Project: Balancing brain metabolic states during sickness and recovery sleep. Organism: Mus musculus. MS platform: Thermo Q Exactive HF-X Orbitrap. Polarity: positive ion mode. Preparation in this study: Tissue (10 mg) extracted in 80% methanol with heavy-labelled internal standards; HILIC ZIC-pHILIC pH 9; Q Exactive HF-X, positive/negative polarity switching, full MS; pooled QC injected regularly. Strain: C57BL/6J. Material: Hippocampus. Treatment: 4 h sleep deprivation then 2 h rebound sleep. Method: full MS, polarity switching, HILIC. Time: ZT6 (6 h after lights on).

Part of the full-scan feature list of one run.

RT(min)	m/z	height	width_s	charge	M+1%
1.80	188.092	1.2e6	3	-	-
1.80	152.084	1.2e6	3	-	-
1.80	143.107	9.9e5	39	-	-
1.80	245.138	9.8e5	3	-	-
1.80	142.123	9.6e5	10	-	-
1.80	144.102	9.6e5	6	-	-
1.80	482.360	9.5e5	4	-	-
1.80	151.096	8.9e5	4	-	-
1.80	193.133	8.0e5	23	-	-
1.80	313.175	7.1e5	7	-	-
1.80	518.321	6.6e5	8	-	-
1.80	180.102	5.8e5	6	-	-
1.80	382.199	4.6e5	8	-	-
1.80	167.107	4.3e5	9	-	-
1.80	155.070	3.6e5	12	-	-
1.82	148.060	2.7e6	3	-	-
1.82	323.170	2.5e6	3	-	-
1.82	170.117	2.0e6	6	-	-
1.82	202.107	1.8e6	7	-	-
1.82	141.066	1.6e6	3	-	-
1.82	172.097	1.5e6	4	-	-
1.82	158.081	1.4e6	3	-	-
1.82	245.149	1.2e6	3	-	-
1.82	147.065	1.1e6	9	-	-
1.82	290.232	1.1e6	3	-	-
1.82	160.097	8.5e5	6	-	-
1.82	226.107	7.5e5	11	-	-
1.82	212.149	7.1e5	7	-	-
1.82	142.086	6.4e5	4	-	-
1.82	228.123	6.3e5	6	-	-
1.82	162.076	5.8e5	3	-	-
1.82	257.149	5.5e5	6	-	-
1.82	168.123	4.8e5	4	-	-
1.82	127.075	4.2e5	15	-	-
1.82	146.081	4.2e5	6	-	-
1.82	463.146	3.9e5	46	-	-
1.82	169.122	3.5e5	24	-	-
1.84	248.222	1.8e6	8	-	-
1.84	130.050	1.3e6	42	-	-
1.84	387.358	8.2e5	9	-	-
